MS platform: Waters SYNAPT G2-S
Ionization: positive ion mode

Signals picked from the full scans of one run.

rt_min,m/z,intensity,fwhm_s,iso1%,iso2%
4.76,157.102,7.2e2,48,-,-
4.76,193.133,5.0e2,36,-,-
4.76,165.071,4.3e2,36,-,-
4.76,189.129,2.8e2,79,-,-
4.76,325.057,2.6e2,25,-,-
4.81,271.206,2.3e3,20,-,-
4.81,253.196,1.9e3,20,-,-
4.81,112.956,1.1e3,112,-,-
4.81,229.141,1.0e3,28,-,-
4.81,208.944,8.4e2,48,-,-
4.81,196.913,4.3e2,140,-,-
4.81,179.064,3.7e2,87,-,-
4.87,356.243,1.1e3,15,-,-
4.87,191.941,7.9e2,137,-,-
4.87,487.235,2.8e2,51,-,-
4.87,103.956,2.8e2,71,-,-
4.95,191.143,2.1e3,16,-,-
4.95,163.077,1.3e3,23,-,-
4.95,283.166,1.3e3,12,-,-
4.95,181.933,5.7e2,104,-,-
4.95,309.938,4.1e2,61,-,-
4.95,189.094,3.8e2,43,-,-
4.95,237.112,3.4e2,20,-,-
4.95,313.883,1.8e2,43,-,-
5.01,136.932,1.0e3,72,-,-
5.01,250.900,7.2e2,84,-,-
5.01,192.923,3.6e2,28,-,-
5.01,269.908,3.3e2,52,-,-
5.09,457.204,2.1e3,33,-,-
5.09,233.076,1.9e3,31,-,-
5.09,151.923,1.2e3,125,-,-
5.09,223.170,1.0e3,24,-,-
5.09,117.935,8.8e2,202,-,-
5.09,247.098,7.4e2,36,-,-
5.09,192.949,5.8e2,105,-,-
5.09,246.115,5.8e2,40,-,-
5.09,263.092,4.4e2,28,-,-
5.09,473.170,3.9e2,28,-,-
5.09,425.139,3.6e2,28,-,-
5.09,135.993,3.3e2,59,-,-
5.09,171.100,2.8e2,33,-,-
5.09,288.920,2.5e2,51,-,-
5.14,180.102,2.1e3,16,-,-
5.14,289.103,1.9e3,28,-,-
5.14,385.147,1.8e3,23,-,-
5.14,125.987,1.6e3,238,-,-
5.14,191.107,1.3e3,16,-,-
5.14,144.993,8.6e2,194,-,-
5.14,149.096,7.4e2,16,-,-
5.14,171.149,7.3e2,93,-,-
5.14,173.097,5.9e2,20,-,-
5.14,110.009,4.9e2,89,-,-
5.14,321.142,4.6e2,31,-,-
5.14,214.918,4.6e2,59,-,-
5.14,127.040,4.5e2,21,-,-
5.14,345.179,4.3e2,28,-,-
5.14,229.157,3.3e2,39,-,-
5.22,190.934,2.2e3,88,-,-
5.22,223.907,9.1e2,81,-,-
5.22,167.918,8.8e2,72,-,-
5.22,156.043,5.3e2,68,-,-
5.22,109.102,3.8e2,81,-,-
5.22,357.841,2.8e2,48,-,-
5.22,193.930,2.1e2,36,-,-
5.22,232.986,1.7e2,16,-,-
5.28,268.910,1.9e3,72,-,-
5.28,282.223,3.6e2,43,-,-
5.28,194.927,1.9e2,56,-,-
5.34,218.928,1.3e3,76,-,-
5.34,236.939,1.2e3,89,-,-
5.34,209.928,6.2e2,76,-,-
5.34,179.917,4.5e2,144,-,-
5.34,174.128,3.5e2,25,-,-
5.34,261.132,2.9e2,61,-,-
5.42,253.195,1.9e3,23,-,-
5.42,130.967,8.4e2,177,-,-
5.42,237.934,6.4e2,51,-,-
5.42,193.918,3.0e2,56,-,-
5.42,222.958,2.3e2,41,-,-
5.47,158.962,1.1e3,100,-,-
5.47,370.223,1.0e3,40,-,-
5.47,245.895,1.0e3,61,-,-
5.47,208.944,6.2e2,61,-,-
5.47,286.921,4.4e2,52,-,-
5.47,184.886,4.4e2,68,-,-
5.47,149.907,3.4e2,16,-,-
5.55,299.128,2.2e3,25,-,-
5.55,223.094,1.9e3,31,-,-
5.55,159.957,9.5e2,181,-,-
5.55,331.209,6.0e2,16,-,-
5.61,175.076,2.2e3,23,-,-
5.61,423.127,1.5e3,20,-,-
5.61,141.959,1.3e3,226,-,-
5.61,133.065,1.0e3,16,-,-
5.61,142.967,8.4e2,153,-,-
5.61,217.085,7.7e2,28,-,-
5.61,316.211,7.6e2,45,-,-
5.61,107.050,3.3e2,36,-,-
5.69,473.198,2.2e3,28,-,-
5.69,401.178,2.1e3,15,-,-
5.69,239.059,9.5e2,31,-,-
5.69,225.147,8.9e2,36,-,-
5.69,105.034,7.0e2,28,-,-
5.75,345.188,1.4e3,20,-,-
5.75,247.098,1.4e3,15,-,-
5.75,239.141,5.7e2,36,-,-
5.75,220.113,5.4e2,28,-,-
5.75,431.130,4.6e2,28,-,-
5.75,325.057,3.7e2,35,-,-
5.75,301.105,3.4e2,71,-,-
5.80,227.127,2.2e3,28,-,-
5.80,425.141,2.1e3,23,-,-
5.88,205.086,1.9e3,36,-,-
5.88,239.091,1.7e3,37,-,-
5.88,447.128,1.0e3,12,-,-
5.88,179.069,1.0e3,32,-,-
5.88,287.103,7.3e2,37,-,-
5.94,117.070,1.7e3,46,-,-
5.94,596.190,1.4e3,24,-,-
5.94,149.060,1.3e3,37,-,-
5.94,389.228,1.2e3,24,-,-
5.94,301.076,1.0e3,32,-,-
5.94,233.080,6.7e2,20,-,-
6.02,356.242,1.8e3,12,-,-
6.02,223.096,1.5e3,37,-,-
6.02,352.211,1.3e3,29,-,-
6.02,236.168,1.2e3,29,-,-
6.02,261.110,1.2e3,36,-,-
6.02,209.116,9.1e2,66,-,-
6.02,337.162,5.4e2,32,-,-
6.08,287.125,1.9e3,25,-,-
6.08,201.127,1.9e3,37,-,-
6.08,411.199,1.9e3,17,-,-
6.08,427.156,1.8e3,34,-,-
6.08,245.117,1.5e3,20,-,-
6.08,137.097,1.5e3,29,-,-
6.08,339.179,8.7e2,22,-,-
6.08,291.158,6.3e2,34,-,-
6.16,118.066,2.1e3,61,-,-
6.16,121.065,1.7e3,16,-,-
6.16,221.154,1.7e3,66,-,-
6.16,433.146,1.4e3,24,-,-
6.16,239.163,1.2e3,29,-,-
6.16,471.216,1.1e3,24,-,-
6.16,300.202,8.4e2,37,-,-
6.16,159.081,7.2e2,32,-,-
6.22,261.148,2.3e3,41,-,-
6.22,255.101,2.1e3,20,-,-
6.22,129.069,1.7e3,64,-,-
6.22,311.146,1.6e3,17,-,-
6.22,415.194,1.4e3,20,-,-
6.22,233.154,1.1e3,62,-,-
6.22,305.185,1.0e3,37,-,-
6.22,163.076,1.0e3,29,-,-
6.28,479.186,2.2e3,32,-,-
6.28,281.173,2.2e3,37,-,-
6.28,167.107,1.9e3,20,-,-
6.28,143.086,1.8e3,58,-,-
6.28,115.055,1.7e3,41,-,-
6.28,499.215,1.6e3,20,-,-
6.28,223.133,1.3e3,57,-,-
6.28,215.142,1.1e3,41,-,-
6.36,173.133,2.1e3,74,-,-
6.36,171.117,2.1e3,37,-,-
6.36,289.215,2.0e3,49,-,-
6.36,172.976,2.0e3,74,-,-
6.36,201.055,1.9e3,20,-,-
6.36,128.063,1.9e3,54,-,-
6.36,165.071,1.7e3,24,-,-
6.36,213.164,1.7e3,61,-,-
6.36,211.148,1.6e3,37,-,-
6.36,259.132,1.5e3,42,-,-
6.36,245.153,1.5e3,69,-,-
6.36,203.143,1.5e3,83,-,-
6.36,315.178,1.4e3,34,-,-
6.36,197.133,1.2e3,54,-,-
6.36,169.101,1.1e3,49,-,-
6.36,161.060,9.9e2,62,-,-
6.42,157.102,2.0e3,24,-,-
6.42,155.086,1.8e3,41,-,-
6.42,283.152,1.6e3,20,-,-
6.42,109.102,1.5e3,71,-,-
6.42,201.092,1.2e3,29,-,-
6.42,251.179,1.0e3,37,-,-
6.42,142.078,9.5e2,58,-,-
6.42,227.179,7.7e2,37,-,-
6.50,217.159,2.0e3,58,-,-
6.50,217.033,1.4e3,41,-,-
6.50,297.113,8.7e2,37,-,-
6.50,395.241,7.5e2,25,-,-
6.56,529.260,2.3e3,41,-,-
6.56,205.123,1.8e3,42,-,-
6.56,215.105,1.5e3,66,-,-
6.56,187.112,1.5e3,49,-,-
6.56,305.174,1.5e3,24,-,-
6.56,189.127,1.5e3,66,-,-
6.56,173.096,1.1e3,58,-,-
6.56,249.148,9.8e2,46,-,-
6.56,229.158,9.7e2,34,-,-
6.56,243.138,9.5e2,46,-,-
6.64,265.141,2.1e3,25,-,-
6.64,263.163,1.6e3,42,-,-
6.64,331.190,1.6e3,37,-,-
6.64,177.090,1.4e3,44,-,-
6.64,163.112,1.3e3,49,-,-
6.64,531.219,1.3e3,37,-,-
6.64,177.128,1.2e3,86,-,-
6.64,351.139,1.2e3,25,-,-
6.64,401.214,8.7e2,51,-,-
6.70,193.123,1.6e3,44,-,-
6.70,254.148,9.4e2,29,-,-
6.76,207.174,2.3e3,29,-,-
6.76,319.152,2.1e3,32,-,-
6.76,483.219,1.6e3,58,-,-
6.76,307.189,1.5e3,25,-,-
6.76,175.112,1.2e3,71,-,-
6.84,247.169,1.6e3,73,-,-
6.84,275.200,1.6e3,34,-,-
6.84,175.148,1.5e3,81,-,-
6.84,349.198,1.1e3,41,-,-
6.84,261.184,9.1e2,29,-,-
6.84,469.204,8.2e2,33,-,-
6.84,333.167,7.7e2,29,-,-
6.84,414.269,7.1e2,107,-,-
6.84,137.097,6.8e2,33,-,-
6.84,207.138,5.2e2,37,-,-
6.90,303.195,2.3e3,20,-,-
6.90,144.991,2.0e3,22,-,-
6.90,375.178,1.8e3,49,-,-
6.90,257.226,1.7e3,20,-,-
6.90,245.155,1.6e3,33,-,-
6.90,309.205,1.4e3,24,-,-
6.90,393.225,1.4e3,54,-,-
6.90,521.271,1.3e3,29,-,-
6.90,323.183,1.2e3,49,-,-
6.90,347.184,1.1e3,45,-,-
6.90,365.193,1.1e3,37,-,-
6.98,149.133,1.9e3,46,-,-
6.98,232.996,1.1e3,29,-,-
7.04,213.147,2.0e3,32,-,-
7.04,467.223,7.5e2,20,-,-
7.12,267.171,1.9e3,20,-,-
7.12,325.162,1.1e3,44,-,-
7.12,377.229,1.0e3,32,-,-
7.12,523.286,9.6e2,41,-,-
7.12,319.227,6.8e2,24,-,-
7.12,141.959,6.2e2,32,-,-
7.18,321.258,1.9e3,32,-,-
7.18,483.252,9.5e2,12,-,-
7.24,535.250,2.2e3,25,-,-
7.24,337.236,1.1e3,20,-,-
7.24,229.195,5.2e2,25,-,-
7.24,493.237,4.4e2,33,-,-
7.32,207.110,6.9e2,45,-,-
7.32,137.132,2.7e2,28,-,-
7.38,495.256,1.1e3,25,-,-
7.38,240.233,1.1e3,12,-,-
7.38,515.224,7.4e2,25,-,-
7.38,309.168,3.9e2,32,-,-
7.38,483.259,3.5e2,31,-,-
7.46,165.092,1.9e3,16,-,-
7.46,203.179,1.7e3,33,-,-
7.46,271.188,1.6e3,13,-,-
7.46,559.249,1.1e3,28,-,-
7.46,527.318,3.1e2,25,-,-
7.46,137.966,2.8e2,72,-,-
7.51,356.279,1.6e3,28,-,-
7.51,391.208,1.5e3,23,-,-
7.51,287.160,5.8e2,32,-,-
7.51,441.186,5.6e2,12,-,-
7.51,102.955,5.6e2,128,-,-
7.51,507.251,5.3e2,25,-,-
7.51,351.252,3.6e2,23,-,-
7.51,287.100,3.2e2,48,-,-
7.59,469.241,1.8e3,25,-,-
7.59,405.226,8.9e2,20,-,-
7.59,119.089,5.7e2,25,-,-
7.65,464.282,5.3e2,28,-,-
7.65,221.152,4.6e2,20,-,-
7.65,275.163,3.5e2,40,-,-
7.71,431.316,5.1e2,20,-,-
7.71,185.115,4.6e2,89,-,-
7.71,277.177,4.4e2,36,-,-
7.71,140.963,1.8e2,44,-,-
7.79,350.254,2.0e3,20,37,-
7.79,292.226,1.1e3,23,-,-
7.79,447.236,7.1e2,15,-,-
7.79,371.163,6.8e2,23,-,-
7.79,345.203,3.8e2,53,-,-
7.79,138.973,3.2e2,20,-,-
7.79,171.121,2.0e2,28,-,-
7.79,284.295,1.8e2,28,-,-
7.84,329.230,1.6e3,28,-,-
7.84,336.253,7.4e2,20,-,-
7.84,156.042,4.3e2,81,-,-
7.84,140.986,2.5e2,44,-,-
7.92,141.984,2.2e3,133,-,-
7.92,191.180,5.0e2,13,-,-
7.92,259.167,4.3e2,44,-,-
7.92,230.143,3.7e2,36,-,-
7.92,359.242,2.9e2,28,-,-
7.92,444.369,2.8e2,20,-,-
7.92,107.086,1.6e2,33,-,-
7.98,305.210,1.2e3,20,-,-
7.98,327.193,5.6e2,31,-,-
7.98,125.107,3.5e2,48,-,-
7.98,302.077,2.1e2,39,-,-
7.98,144.080,1.8e2,36,-,-
7.98,218.108,1.6e2,39,-,-
8.06,186.186,8.7e2,20,-,-
8.06,143.960,6.2e2,129,-,-
8.06,215.890,4.2e2,31,-,-
8.06,311.129,2.4e2,23,-,-
8.06,135.971,1.9e2,49,-,-
8.06,191.105,1.7e2,36,-,-
8.12,307.187,1.8e3,16,-,-
8.12,117.960,1.1e3,112,-,-
8.12,174.090,5.3e2,113,-,-
8.12,253.141,4.7e2,20,-,-
8.12,101.958,3.9e2,59,-,-
8.12,157.084,2.5e2,51,-,-
8.12,245.149,2.0e2,23,-,-
8.17,351.214,5.5e2,20,-,-
8.17,436.346,5.1e2,16,-,-
8.17,239.090,4.1e2,76,-,-
8.17,321.240,2.3e2,48,-,-
8.17,172.153,1.4e2,28,-,-
8.25,360.243,1.7e3,20,-,-
8.25,143.982,4.1e2,84,-,-
8.25,134.067,2.5e2,36,-,-
8.25,137.108,2.1e2,20,-,-
8.25,100.014,2.0e2,48,-,-
8.31,436.342,7.7e2,28,-,-
8.31,249.184,7.4e2,24,-,-
8.31,207.113,4.9e2,33,-,-
8.31,167.987,2.8e2,68,-,-
8.39,286.311,1.8e3,16,-,-
8.39,237.147,9.4e2,28,-,-
8.39,315.194,8.8e2,21,-,-
8.39,301.140,5.3e2,20,-,-
8.39,321.204,4.8e2,23,-,-
8.39,213.110,3.8e2,43,-,-
8.39,280.097,3.6e2,68,-,-
8.39,138.980,3.0e2,36,-,-
8.39,271.152,2.6e2,39,-,-
8.45,319.225,6.5e2,20,-,-
8.45,201.074,4.7e2,36,-,-
8.45,133.975,3.7e2,72,-,-
8.45,123.092,3.0e2,64,-,-
8.45,200.863,2.8e2,43,-,-
8.45,289.177,2.2e2,28,-,-
8.45,311.256,1.7e2,28,-,-
8.52,529.314,2.1e3,12,-,-
8.52,124.965,1.7e3,121,-,-
8.52,385.178,8.3e2,40,41,-
8.52,204.138,8.0e2,20,-,-
8.52,161.096,7.9e2,33,-,-
8.52,100.510,7.8e2,73,-,-
8.52,126.960,7.5e2,121,-,-
8.52,243.121,4.8e2,48,-,-
8.52,405.172,3.6e2,52,-,-
8.52,305.155,3.2e2,25,-,-
8.58,293.209,7.2e2,48,-,-
8.58,263.199,6.9e2,20,-,-
8.58,179.063,4.5e2,36,-,-
8.58,156.044,3.6e2,33,-,-
8.58,245.100,3.5e2,56,-,-
8.64,335.219,1.8e3,15,-,-
8.64,311.125,6.4e2,37,-,-
8.72,623.378,1.9e3,21,-,-
8.72,313.234,1.7e3,12,-,-
8.72,133.064,1.5e3,153,-,-
8.78,279.193,1.5e3,20,-,-
8.86,317.117,2.1e3,25,-,-
8.86,149.023,2.0e3,25,-,-
8.86,779.445,1.5e3,17,-,-
8.86,500.294,9.4e2,20,-,-
8.86,658.394,9.3e2,28,-,-
8.86,277.214,8.3e2,32,-,-
8.86,165.991,4.9e2,101,-,-
8.92,177.113,6.9e2,162,-,-
8.92,133.086,6.2e2,40,-,-
8.92,588.335,4.1e2,37,-,-
9.00,569.312,8.8e2,32,-,-
9.00,478.784,7.5e2,25,-,-
9.00,243.884,4.9e2,69,-,-
9.06,283.224,1.8e3,24,-,-
9.06,327.250,1.7e3,15,-,-
9.06,668.401,1.6e3,29,-,-
9.06,345.238,1.3e3,24,-,-
9.06,321.240,9.2e2,12,-,-
9.06,632.368,7.7e2,28,-,-
9.11,550.431,1.6e3,20,-,-
9.11,291.230,1.4e3,33,-,-
9.11,580.348,1.3e3,17,-,-
9.11,295.188,2.8e2,29,-,-
9.25,350.266,1.2e3,25,-,-
9.25,492.297,1.0e3,21,-,-
9.25,329.192,5.2e2,133,-,-
9.25,258.822,4.6e2,32,-,-
